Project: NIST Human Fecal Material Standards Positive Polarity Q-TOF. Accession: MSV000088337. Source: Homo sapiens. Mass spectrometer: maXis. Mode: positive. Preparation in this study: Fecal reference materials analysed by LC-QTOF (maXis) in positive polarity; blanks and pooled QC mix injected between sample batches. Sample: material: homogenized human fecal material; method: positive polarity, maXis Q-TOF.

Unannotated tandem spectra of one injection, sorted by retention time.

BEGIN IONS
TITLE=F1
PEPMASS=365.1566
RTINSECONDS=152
365.1580 26
363.1615 100
307.1606 2
306.1581 4
305.1563 30
182.0789 4
157.1300 2
136.0736 6
129.1004 4
120.0803 4
120.0415 5
86.0942 5
84.0795 4
84.0434 2
END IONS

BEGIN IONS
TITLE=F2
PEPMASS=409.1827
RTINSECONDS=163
409.1837 49
407.1876 100
350.1854 5
349.1821 28
136.0741 3
129.1013 4
120.0790 4
END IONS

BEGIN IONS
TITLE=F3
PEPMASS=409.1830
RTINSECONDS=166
409.1841 25
407.1891 100
350.1859 6
349.1823 33
136.0738 5
129.1015 8
120.0783 4
110.0691 3
102.0532 2
86.0958 7
84.0785 4
END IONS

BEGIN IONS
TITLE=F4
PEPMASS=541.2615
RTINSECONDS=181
541.2621 100
539.2670 49
482.2620 1
481.2604 5
229.1507 1
136.0729 1
129.1005 1
120.0765 1
86.0952 1
END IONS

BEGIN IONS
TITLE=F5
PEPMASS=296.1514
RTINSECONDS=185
294.2002 65
251.0754 41
250.1918 40
234.0729 100
199.1200 94
195.1143 39
195.0882 41
194.0567 45
193.0650 47
181.0405 45
180.0993 40
162.0648 43
159.0823 48
146.0559 48
145.1077 56
143.0843 41
137.0560 46
133.0840 41
133.0490 47
130.0627 43
129.0993 41
129.0470 40
120.0793 53
107.0801 43
100.9896 39
91.0530 43
89.0568 84
83.0855 55
END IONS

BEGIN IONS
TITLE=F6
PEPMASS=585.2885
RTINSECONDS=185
585.2876 100
583.2938 34
525.2875 3
342.1271 1
215.1358 1
180.1011 1
136.0753 1
129.1004 1
120.0799 1
89.0579 1
86.0958 1
84.0787 1
END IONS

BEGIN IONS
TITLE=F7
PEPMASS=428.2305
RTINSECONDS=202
428.2308 100
426.2923 3
409.2731 4
367.0254 3
339.0303 2
331.1648 2
303.1264 2
301.1198 5
263.1546 2
252.0792 3
221.1374 4
194.1176 3
188.0967 2
188.0691 3
181.1057 3
180.0995 48
177.1096 3
168.0996 4
166.0860 3
163.1071 3
157.1333 7
147.1139 3
144.0725 4
133.0827 12
123.0394 2
120.0799 5
89.0579 10
86.0934 6
END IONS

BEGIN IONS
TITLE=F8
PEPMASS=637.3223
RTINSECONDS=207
637.3233 39
513.2408 4
512.2370 13
470.2603 7
469.2567 20
468.2458 2
346.1756 3
345.1750 20
344.1716 100
343.1643 39
180.0998 3
END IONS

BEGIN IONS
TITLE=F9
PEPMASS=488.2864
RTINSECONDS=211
488.2868 23
486.2697 3
485.3022 2
474.3580 12
362.1914 2
361.1851 16
360.1450 4
349.1376 3
345.1422 5
197.1091 13
196.1059 100
185.1624 2
184.1056 6
181.1043 2
180.0987 7
179.0976 2
178.0954 24
168.1005 4
168.0649 3
120.0785 4
110.0685 6
86.0949 2
END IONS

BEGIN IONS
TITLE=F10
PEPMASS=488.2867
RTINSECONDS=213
488.2855 21
486.2841 3
485.3030 4
475.3606 7
474.3584 40
362.1880 3
361.1854 11
361.1451 4
360.1931 2
360.1424 8
349.1377 3
346.1474 3
345.1444 10
197.1087 10
196.1062 100
184.1072 6
182.0867 3
180.1009 10
179.0990 2
178.0954 24
168.0998 4
168.0637 3
138.0865 2
128.0701 3
120.0783 4
110.0690 3
86.0945 3
END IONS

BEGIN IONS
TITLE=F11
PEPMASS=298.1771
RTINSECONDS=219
286.1610 34
285.1575 100
284.1511 12
274.1515 10
273.1526 12
272.1494 39
271.1431 36
270.1342 25
257.1267 14
227.1494 16
226.1727 12
226.1420 17
225.1375 42
213.1356 47
212.1278 50
211.1224 32
199.1160 11
180.0993 34
178.0853 28
166.0845 76
160.0743 21
152.0680 21
150.0885 12
148.0742 13
126.0888 62
124.0743 20
122.0949 15
83.0844 81
END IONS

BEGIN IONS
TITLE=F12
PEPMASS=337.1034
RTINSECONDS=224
335.2381 25
335.1781 13
293.2312 23
292.2276 100
275.2163 21
275.1382 14
274.2149 89
237.1356 16
224.0557 14
201.1242 15
134.0917 15
108.0764 13
105.0686 17
END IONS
